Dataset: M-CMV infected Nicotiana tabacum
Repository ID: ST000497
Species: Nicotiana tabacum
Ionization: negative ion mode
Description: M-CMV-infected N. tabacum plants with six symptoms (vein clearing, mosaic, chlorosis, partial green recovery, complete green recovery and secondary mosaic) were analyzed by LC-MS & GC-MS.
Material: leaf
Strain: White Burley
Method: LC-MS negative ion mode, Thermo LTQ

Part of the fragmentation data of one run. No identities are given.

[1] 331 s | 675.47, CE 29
|Mass|Relative [%]|
|---:|---:|
|235.05|6|
|287.15|4|
|305.12|7|
|397.20|100|
|415.18|31|

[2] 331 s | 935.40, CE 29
|Mass|Relative [%]|
|---:|---:|
|277.20|23|
|379.07|45|
|397.08|28|
|415.24|4|
|657.28|100|
|675.20|31|

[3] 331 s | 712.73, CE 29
|Mass|Relative [%]|
|---:|---:|
|271.29|11|
|532.56|100|
|533.56|30|
|550.61|50|
|551.62|17|

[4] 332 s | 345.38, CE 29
|Mass|Relative [%]|
|---:|---:|
|313.31|100|
|314.25|23|
|331.27|32|
|332.33|8|

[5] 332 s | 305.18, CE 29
|Mass|Relative [%]|
|---:|---:|
|287.19|100|

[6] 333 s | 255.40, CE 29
|Mass|Relative [%]|
|---:|---:|
|237.15|7|
|255.19|100|

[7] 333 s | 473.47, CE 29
|Mass|Relative [%]|
|---:|---:|
|205.10|14|
|206.06|3|
|267.05|4|
|268.13|1|
|416.30|1|
|443.39|3|
|444.38|2|
|457.28|13|
|458.37|16|
|459.38|4|
|473.28|100|

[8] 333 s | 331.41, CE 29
|Mass|Relative [%]|
|---:|---:|
|313.31|100|
|314.29|22|
|331.37|29|

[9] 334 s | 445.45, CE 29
|Mass|Relative [%]|
|---:|---:|
|190.90|12|
|295.31|5|
|313.20|100|
|314.22|20|
|331.20|21|
|332.35|5|
|415.40|41|
|416.39|11|
|427.40|16|
|428.44|5|

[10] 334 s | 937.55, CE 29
|Mass|Relative [%]|
|---:|---:|
|277.15|5|
|379.17|12|
|397.16|6|
|555.25|11|
|657.16|28|
|658.22|9|
|675.20|8|
|907.50|100|
|908.71|9|

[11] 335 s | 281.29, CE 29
|Mass|Relative [%]|
|---:|---:|
|96.89|3|
|237.33|5|
|250.93|6|
|260.94|8|
|262.11|17|
|263.17|82|
|264.11|16|
|264.91|8|
|281.19|100|

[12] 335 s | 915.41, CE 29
|Mass|Relative [%]|
|---:|---:|
|279.15|22|
|287.12|5|
|305.20|6|
|379.04|92|
|397.24|55|
|415.15|6|
|635.29|100|
|653.39|34|
|659.24|100|
|677.29|27|

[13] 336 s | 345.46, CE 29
|Mass|Relative [%]|
|---:|---:|
|313.28|100|
|314.27|24|
|331.33|32|
|332.38|8|

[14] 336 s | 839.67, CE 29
|Mass|Relative [%]|
|---:|---:|
|559.32|100|
|560.39|23|
|561.34|61|
|562.31|14|

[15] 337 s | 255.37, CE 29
|Mass|Relative [%]|
|---:|---:|
|120.09|1|
|189.99|1|
|194.99|1|
|211.08|4|
|236.14|2|
|237.14|12|
|238.20|4|
|255.21|100|

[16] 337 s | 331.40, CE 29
|Mass|Relative [%]|
|---:|---:|
|313.29|100|
|314.31|22|
|331.29|29|

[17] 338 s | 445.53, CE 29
|Mass|Relative [%]|
|---:|---:|
|191.06|12|
|295.31|5|
|313.30|100|
|314.32|21|
|331.37|23|
|332.34|5|
|415.38|38|
|416.34|14|
|427.45|14|
|428.34|5|

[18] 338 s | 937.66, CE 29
|Mass|Relative [%]|
|---:|---:|
|555.34|41|
|628.16|4|
|905.62|6|
|907.67|100|
|908.61|41|

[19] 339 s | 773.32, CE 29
|Mass|Relative [%]|
|---:|---:|
|277.13|100|
|513.22|9|
|641.68|17|

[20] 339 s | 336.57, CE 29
|Mass|Relative [%]|
|---:|---:|
|124.97|8|
|145.50|6|
|178.91|4|
|182.86|11|
|204.95|8|
|259.32|4|
|274.35|5|
|277.18|6|
|285.24|5|
|291.16|13|
|292.57|7|
|293.40|9|
|303.62|31|
|313.30|5|
|315.31|100|
|316.60|22|
|317.37|81|
|318.14|68|
|319.07|33|
|320.06|10|

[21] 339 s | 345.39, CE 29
|Mass|Relative [%]|
|---:|---:|
|313.27|100|
|314.29|21|
|331.27|32|
|332.28|9|

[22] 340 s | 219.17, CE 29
|Mass|Relative [%]|
|---:|---:|
|132.99|29|
|133.96|16|
|134.96|3|
|146.94|8|
|147.85|16|
|148.96|2|
|161.15|4|
|161.95|10|
|163.12|2|
|174.98|3|
|176.13|5|
|177.18|1|
|190.18|3|
|205.09|2|
|219.12|100|

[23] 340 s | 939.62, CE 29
|Mass|Relative [%]|
|---:|---:|
|555.31|14|
|556.29|20|
|906.83|7|
|907.73|100|
|908.65|79|
|909.62|40|

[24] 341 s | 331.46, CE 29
|Mass|Relative [%]|
|---:|---:|
|313.32|100|
|314.30|23|
|331.29|29|

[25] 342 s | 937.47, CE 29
|Mass|Relative [%]|
|---:|---:|
|555.24|36|
|628.32|5|
|905.47|6|
|907.51|100|
|908.57|16|

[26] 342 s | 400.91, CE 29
|Mass|Relative [%]|
|---:|---:|
|128.91|7|
|145.77|20|
|148.76|8|
|187.18|10|
|198.83|7|
|214.10|23|
|251.21|13|
|260.03|8|
|267.27|29|
|268.21|10|
|269.43|13|
|281.39|7|
|283.37|100|
|305.21|13|
|309.62|7|
|311.37|57|
|312.62|24|
|321.38|8|
|326.25|17|
|329.18|13|
|332.38|18|
|336.99|7|
|339.18|30|
|354.67|17|
|358.33|37|
|368.71|29|
|369.44|17|
|371.42|12|
|373.32|10|
|373.99|9|
|383.42|27|
|384.50|19|
|385.48|8|
|387.53|8|
|391.25|9|
|401.17|27|

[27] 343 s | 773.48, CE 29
|Mass|Relative [%]|
|---:|---:|
|277.21|100|
|513.14|10|

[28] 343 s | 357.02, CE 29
|Mass|Relative [%]|
|---:|---:|
|295.28|20|
|296.33|6|
|313.21|100|
|314.39|19|
|331.35|19|
|357.31|5|

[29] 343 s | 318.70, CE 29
|Mass|Relative [%]|
|---:|---:|
|286.01|7|
|297.81|19|
|298.64|100|
|299.47|12|
|318.62|69|

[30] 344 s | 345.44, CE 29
|Mass|Relative [%]|
|---:|---:|
|313.23|100|
|314.22|24|
|331.23|33|
|332.19|10|

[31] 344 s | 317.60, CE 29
|Mass|Relative [%]|
|---:|---:|
|296.77|6|
|297.59|21|
|298.58|100|
|317.66|20|

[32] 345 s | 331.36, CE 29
|Mass|Relative [%]|
|---:|---:|
|313.17|100|
|314.24|22|
|331.29|29|

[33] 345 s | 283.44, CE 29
|Mass|Relative [%]|
|---:|---:|
|238.18|4|
|265.17|73|
|266.29|10|
|283.24|100|

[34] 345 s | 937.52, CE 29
|Mass|Relative [%]|
|---:|---:|
|555.31|43|
|628.26|5|
|905.47|6|
|907.65|100|
|908.62|25|

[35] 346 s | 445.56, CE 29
|Mass|Relative [%]|
|---:|---:|
|191.03|13|
|295.33|5|
|313.31|100|
|314.35|21|
|331.33|23|
|332.34|5|
|415.40|40|
|416.44|12|
|427.32|15|
|428.46|6|

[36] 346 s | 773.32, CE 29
|Mass|Relative [%]|
|---:|---:|
|277.10|100|
|513.20|9|
|641.69|16|

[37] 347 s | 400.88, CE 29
|Mass|Relative [%]|
|---:|---:|
|146.04|7|
|149.10|13|
|169.17|4|
|255.16|10|
|259.17|4|
|269.19|6|
|283.38|100|
|293.45|6|
|311.32|28|
|326.57|8|
|327.51|24|
|332.40|9|
|345.60|9|
|355.16|7|
|356.31|6|
|357.27|14|
|358.47|6|
|371.54|6|
|373.22|16|
|374.24|8|
|381.40|10|
|383.23|44|
|384.25|16|
|401.27|23|

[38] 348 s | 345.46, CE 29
|Mass|Relative [%]|
|---:|---:|
|313.38|100|
|314.34|20|
|331.34|32|
|332.41|9|

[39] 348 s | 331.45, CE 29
|Mass|Relative [%]|
|---:|---:|
|313.31|100|
|314.32|22|
|331.28|29|

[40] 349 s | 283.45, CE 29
|Mass|Relative [%]|
|---:|---:|
|265.20|98|
|266.35|22|
|283.27|100|
